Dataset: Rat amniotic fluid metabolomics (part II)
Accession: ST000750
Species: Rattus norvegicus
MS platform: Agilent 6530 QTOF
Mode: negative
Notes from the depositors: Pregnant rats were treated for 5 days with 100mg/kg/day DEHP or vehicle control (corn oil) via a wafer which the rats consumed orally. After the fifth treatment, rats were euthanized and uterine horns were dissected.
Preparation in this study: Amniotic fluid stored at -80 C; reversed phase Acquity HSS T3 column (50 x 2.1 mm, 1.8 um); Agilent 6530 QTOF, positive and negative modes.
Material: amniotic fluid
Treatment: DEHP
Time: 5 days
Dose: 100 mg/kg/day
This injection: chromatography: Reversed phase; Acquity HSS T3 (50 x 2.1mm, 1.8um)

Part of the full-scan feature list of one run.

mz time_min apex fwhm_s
166.059 7.08 1.4e3 8
199.013 7.14 1.0e3 5
240.085 7.16 1.4e3 6
190.926 7.16 9.9e2 3
170.943 7.18 1.2e3 13
235.926 7.18 1.1e3 38
197.025 7.19 9.9e2 9
190.929 7.20 1.1e3 2
197.022 7.21 1.2e3 16
199.016 7.21 1.0e3 20
130.963 7.22 1.0e3 5
130.962 7.26 1.5e3 40
190.929 7.26 9.3e2 8
238.930 7.29 1.0e3 40
248.961 7.31 2.0e3 78
300.901 7.33 1.1e3 18
221.945 7.35 9.6e2 10
178.973 7.39 1.2e3 5
457.116 7.40 1.6e3 5
215.033 7.40 1.0e3 13
204.066 7.41 3.3e3 7
205.068 7.41 9.8e2 5
429.087 7.41 2.1e3 5
435.104 7.41 1.5e3 5
497.074 7.41 1.0e3 6
403.093 7.42 2.4e3 5
414.123 7.42 1.4e3 5
165.032 7.47 5.2e3 9
233.019 7.47 1.4e3 8
222.990 7.48 1.2e3 8
152.979 7.54 9.3e2 6
232.916 7.56 1.8e3 78
300.903 7.56 1.0e3 18
559.157 7.61 4.1e3 4
569.185 7.61 2.0e3 4
421.136 7.63 2.7e3 4
178.976 7.64 1.8e3 102
375.130 7.64 1.4e3 5
181.013 7.66 1.4e3 4
384.250 7.69 9.6e2 9
310.931 7.70 2.0e3 176
274.069 7.70 2.0e3 5
375.224 7.70 1.3e3 10
230.955 7.71 1.0e3 13
376.220 7.71 1.9e3 11
256.954 7.74 1.1e3 27
238.931 7.76 9.3e2 30
161.046 7.78 1.3e3 22
235.925 7.78 1.1e3 20
134.865 7.80 2.4e3 293
178.974 7.81 1.5e3 8
175.959 7.81 1.1e3 45
230.956 7.86 1.1e3 24
215.032 7.87 9.5e2 23
372.901 7.91 1.0e3 28
197.025 7.94 1.3e3 14
245.092 7.96 1.2e3 6
207.931 8.00 1.6e3 107
92.928 8.00 1.1e3 9
235.923 8.01 9.9e2 4
300.903 8.01 1.1e3 9
235.925 8.02 1.2e3 35
161.046 8.07 1.0e3 19
378.917 8.08 1.1e3 107
136.863 8.11 9.4e2 76
190.928 8.12 1.3e3 76
269.010 8.16 5.0e3 22
330.979 8.16 1.1e3 10
336.997 8.16 1.1e3 4
361.036 8.16 2.5e3 8
194.983 8.16 2.1e3 12
258.980 8.16 2.1e3 14
260.977 8.16 9.7e2 7
297.038 8.19 2.1e3 9
391.138 8.19 1.6e3 5
270.098 8.21 1.2e3 6
138.028 8.23 1.8e3 11
205.012 8.24 2.9e3 13
431.098 8.24 1.4e3 5
180.973 8.26 3.1e3 224
173.082 8.28 3.2e3 6
197.019 8.29 9.4e2 9
178.976 8.32 1.8e3 38
175.960 8.34 1.0e3 16
744.374 8.36 2.5e3 4
310.931 8.38 1.9e3 10
171.065 8.38 1.2e3 12
197.022 8.40 1.1e3 7
300.902 8.41 9.5e2 25
175.052 8.45 1.6e3 4
159.102 8.45 1.5e3 6
456.201 8.46 2.0e3 6
488.227 8.46 1.8e3 4
471.079 8.47 3.3e3 4
549.097 8.47 2.0e3 3
611.066 8.47 1.6e3 4
461.053 8.47 9.8e2 3
539.070 8.47 9.6e2 3
544.080 8.48 1.5e3 8
911.202 8.48 1.3e3 3
